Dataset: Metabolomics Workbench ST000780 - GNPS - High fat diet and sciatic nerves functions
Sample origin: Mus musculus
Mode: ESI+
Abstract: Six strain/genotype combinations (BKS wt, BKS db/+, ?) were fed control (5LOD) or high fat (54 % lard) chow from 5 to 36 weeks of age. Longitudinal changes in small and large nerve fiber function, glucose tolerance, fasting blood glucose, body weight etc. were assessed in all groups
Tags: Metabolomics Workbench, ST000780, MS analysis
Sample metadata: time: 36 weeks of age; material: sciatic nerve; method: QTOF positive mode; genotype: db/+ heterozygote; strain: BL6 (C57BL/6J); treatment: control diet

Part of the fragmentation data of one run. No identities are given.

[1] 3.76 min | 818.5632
mz,intensity
323.225,15
341.235,2
397.259,6
415.273,2
459.289,2
460.256,67
478.264,2
633.582,1
663.519,2
681.532,3
755.565,5
756.569,5
818.563,100

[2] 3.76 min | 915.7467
mz,intensity
323.223,2
378.288,52
415.275,2
557.441,100
557.941,3
736.593,30

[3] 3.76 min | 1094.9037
mz,intensity
359.317,4
360.320,3
376.342,4
377.344,4
378.289,27
557.442,100
557.941,10
736.594,30
737.092,3
915.752,8

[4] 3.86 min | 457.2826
mz,intensity
323.226,100
341.236,12
397.263,12
457.283,86

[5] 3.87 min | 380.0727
mz,intensity
59.075,5
116.963,20
149.026,45
251.039,29
264.264,100
341.299,45
345.305,46
363.172,23

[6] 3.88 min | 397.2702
mz,intensity
55.058,2
100.111,2
101.059,3
113.132,2
114.134,1
119.073,1
119.085,1
149.024,25
150.027,12
195.030,1
195.039,1
216.946,4
256.955,4
261.156,1
262.152,3
262.172,2
277.026,7
295.033,3
314.982,1
322.204,1
323.225,37
341.241,3
354.351,1
379.264,4
379.286,2
380.210,8
380.232,2
397.268,100

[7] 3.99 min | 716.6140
mz,intensity
358.308,100
381.296,30
601.516,3

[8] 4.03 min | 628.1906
mz,intensity
73.049,3
207.032,5
223.063,25
241.074,4
267.000,15
281.050,17
285.008,2
297.079,9
341.017,19
355.069,85
371.100,100
389.111,3
429.090,15
445.120,30
593.155,8
611.168,6
628.192,57

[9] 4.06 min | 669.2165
mz,intensity
59.063,23
216.110,2
279.086,4
390.971,3
465.849,1
476.973,1
526.908,2
607.140,3
669.222,100

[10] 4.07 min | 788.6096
mz,intensity
184.073,18
524.378,2
603.532,23
788.607,100

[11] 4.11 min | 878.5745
mz,intensity
219.175,1
415.174,8
457.216,1
471.237,10
527.298,18
563.230,5
581.238,9
583.361,3
619.291,6
637.297,10
675.351,8
693.362,14
731.415,11
749.424,21
787.470,2
805.486,5
843.535,2
861.527,1
875.740,1
878.574,100

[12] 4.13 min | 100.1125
mz,intensity
53.041,4
55.057,100
83.087,73
100.114,56

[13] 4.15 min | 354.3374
mz,intensity
57.072,1
59.051,2
69.074,1
70.068,1
81.072,1
83.087,1
87.045,1
88.077,10
95.085,1
100.113,1
103.077,6
107.086,1
116.967,1
134.106,1
146.876,1
162.130,1
163.131,1
175.134,5
233.989,1
253.234,1
294.003,1
302.293,2
319.300,1
320.302,9
337.225,1
337.265,1
337.329,27
354.336,100

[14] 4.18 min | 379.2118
mz,intensity
59.064,3
149.023,46
149.039,10
189.167,23
214.955,90
217.019,37
234.902,13
256.994,13
258.949,100
279.091,52
280.093,55
361.320,24
379.215,8

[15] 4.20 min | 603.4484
mz,intensity
59.062,5
59.073,1
146.981,4
149.071,8
285.222,1
338.307,3
415.342,24
483.338,13
527.384,22
543.328,18
544.335,19
545.393,22
571.372,8
603.448,100

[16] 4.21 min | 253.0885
mz,intensity
59.063,34
88.938,2
114.953,3
116.969,68
134.979,7
152.991,2
195.036,100
253.090,11

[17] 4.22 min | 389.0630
mz,intensity
116.968,28
134.977,5
152.991,3
195.036,100
371.055,22
389.066,7

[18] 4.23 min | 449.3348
mz,intensity
59.063,84
116.970,2
254.997,2
431.013,4
449.328,100

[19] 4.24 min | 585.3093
mz,intensity
116.968,11
195.037,100
310.314,3
371.232,3
423.323,2

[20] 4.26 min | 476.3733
mz,intensity
126.022,44
133.088,10
171.136,3
177.114,3
195.035,9
313.281,7
364.162,4
441.358,20
476.369,100

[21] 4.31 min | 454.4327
mz,intensity
57.075,3
59.062,28
88.075,2
100.114,4
133.089,3
135.123,4
141.091,8
149.022,25
232.989,8
301.137,4
313.271,6
339.281,7
339.294,3
347.349,6
394.281,13
394.394,7
395.311,14
413.263,100
419.253,22
437.352,25

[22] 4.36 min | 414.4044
mz,intensity
59.063,100
88.077,8
88.085,8
100.116,8
119.085,4
148.892,10
232.982,34
233.986,24
250.998,5
271.151,9
293.006,34
294.006,36
301.145,9
302.143,14
311.024,4
312.018,5
337.332,7
354.034,11
354.230,5
354.266,4
379.170,4
379.306,5
396.352,9
397.258,12
397.281,4
397.314,10
397.412,7
414.407,63

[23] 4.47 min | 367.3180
mz,intensity
59.062,21
116.968,1
159.118,4
178.172,1
195.036,6
204.969,1
255.204,3
263.005,3
263.018,7
279.947,5
280.101,5
307.974,5
309.035,13
309.060,6
340.084,9
350.288,1
367.318,100

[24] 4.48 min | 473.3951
mz,intensity
59.062,100
116.968,14
195.029,28
195.039,40
237.075,12
237.092,8
238.093,3
279.094,43

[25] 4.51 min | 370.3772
mz,intensity
59.063,100
88.075,3
100.117,5
311.298,3
312.323,14
325.340,9
335.304,5
353.223,4
353.370,3
370.379,43

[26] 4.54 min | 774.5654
mz,intensity
100.113,28
184.072,10
436.311,8
437.322,100
437.446,91
580.434,7
756.553,11
774.563,44

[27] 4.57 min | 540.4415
mz,intensity
89.059,2
133.083,3
177.112,24
201.045,14
202.047,2
202.138,7
207.038,4
223.063,8
239.146,2
253.110,6
281.054,5
283.050,2
327.195,21
327.209,7
360.311,17
376.288,46
420.327,62
422.785,3
436.302,52
480.251,22
480.304,8
523.416,9
540.439,100

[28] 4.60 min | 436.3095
mz,intensity
98.976,3
149.024,2
276.165,1
374.268,11
376.286,70
394.296,10
419.317,3
436.308,100

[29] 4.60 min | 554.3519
mz,intensity
217.018,100
355.059,2
360.325,6
554.349,29

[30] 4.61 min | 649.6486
mz,intensity
198.182,3
295.195,3
295.225,3
303.301,7
312.325,100
321.310,7
338.341,71
397.326,4
649.651,40

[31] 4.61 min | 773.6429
mz,intensity
184.074,4
376.288,15
419.314,3
436.307,100
773.638,58

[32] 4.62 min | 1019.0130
mz,intensity
343.350,4
344.349,100
681.680,74
1019.004,10

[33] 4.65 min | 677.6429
mz,intensity
303.304,3
304.308,5
305.311,2
321.316,6
322.318,12
323.322,5
338.342,53
339.345,100
340.348,52

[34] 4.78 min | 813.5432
mz,intensity
124.998,1
184.073,21
185.042,1
193.020,2
193.057,2
207.999,1
337.276,4
338.277,3
361.274,1
362.275,1
387.283,1
388.294,1
392.283,1
536.498,1
537.330,1
627.540,1
628.540,2
628.564,1
643.282,2
651.481,1
698.551,2
716.563,1
753.170,1
753.608,1
778.511,1
795.662,2
796.510,4
813.542,100

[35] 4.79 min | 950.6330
mz,intensity
221.117,1
259.170,6
295.229,1
330.347,1
415.175,2
471.238,1
509.174,1
527.298,1
543.294,6
565.249,1
599.355,5
621.307,17
627.309,1
638.335,5
655.416,2
691.350,8
709.353,18
747.409,6
765.415,17
803.464,6
803.497,2
821.482,16
841.522,1
859.532,3
877.539,4
915.595,3
933.633,1
950.633,100

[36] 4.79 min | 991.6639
mz,intensity
59.061,1
354.296,3
370.368,11
370.390,1
371.281,9
371.319,3
371.376,15
621.306,10
621.340,5
643.296,11
970.914,6
991.663,100

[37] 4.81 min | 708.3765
mz,intensity
88.077,11
509.187,1
565.249,2
621.309,15
708.376,100

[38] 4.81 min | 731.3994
mz,intensity
86.102,3
111.092,100
184.073,49
340.288,13
392.292,27
621.292,9
722.942,12
729.021,3
731.392,95

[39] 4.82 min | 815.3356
mz,intensity
116.968,7
195.036,100
815.334,89

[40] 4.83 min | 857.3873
mz,intensity
116.968,3
195.035,22
237.083,100
643.298,2
671.504,3
672.502,29
857.378,54

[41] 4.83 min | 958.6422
mz,intensity
335.177,2
509.182,10
565.242,12
621.307,100
958.640,45

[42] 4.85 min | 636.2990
mz,intensity
95.084,7
223.046,22
377.378,14
414.277,7
509.197,16
522.943,67
618.407,27
619.296,27
621.292,64
621.308,100

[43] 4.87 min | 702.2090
mz,intensity
147.066,2
149.047,2
207.032,5
223.063,15
266.999,16
281.052,18
285.020,1
297.081,12
315.091,4
341.019,29
355.069,66
359.025,2
371.100,64
415.035,2
429.085,43
445.118,36
503.117,2
519.130,3
643.288,53
644.290,45
667.173,14
685.183,1
685.206,3
702.211,100

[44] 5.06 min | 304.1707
mz,intensity
69.035,8
113.061,100
199.171,5
287.148,12

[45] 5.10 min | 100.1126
mz,intensity
53.042,5
55.057,100
83.088,72
100.114,50

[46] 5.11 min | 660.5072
mz,intensity
124.999,3
184.073,100
443.368,5
519.442,11
555.424,2
660.509,62

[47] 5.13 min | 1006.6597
mz,intensity
365.950,2
415.177,3
469.190,2
563.202,4
599.333,2
623.503,13
635.234,3
653.251,8
653.288,3
655.370,2
663.485,4
691.317,3
709.292,5
709.315,9
731.410,3
747.360,3
765.379,15
787.468,2
803.417,2
803.449,2
821.445,9
877.524,2
943.447,4
944.355,2
944.427,3
944.466,12
946.456,1
1006.657,100

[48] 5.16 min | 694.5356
mz,intensity
133.065,4
293.205,4
458.415,52
579.530,32
579.563,2
677.422,5
677.447,36
694.529,100

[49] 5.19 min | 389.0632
mz,intensity
116.968,33
134.977,5
152.988,2
195.036,100
371.053,21
389.065,6

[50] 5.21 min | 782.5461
mz,intensity
120.964,6
146.979,8
184.074,42
195.035,7
207.998,47
247.232,6
256.262,10
284.290,9
522.528,92
540.535,100
575.497,18
577.502,37
577.530,15
597.496,12
599.493,84
599.524,6
623.508,6
695.456,10
702.571,12
702.590,69
723.488,88

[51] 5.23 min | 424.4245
mz,intensity
59.063,80
133.086,8
149.023,6
239.145,20
239.169,3
366.366,16
389.326,4
407.270,4
424.423,100
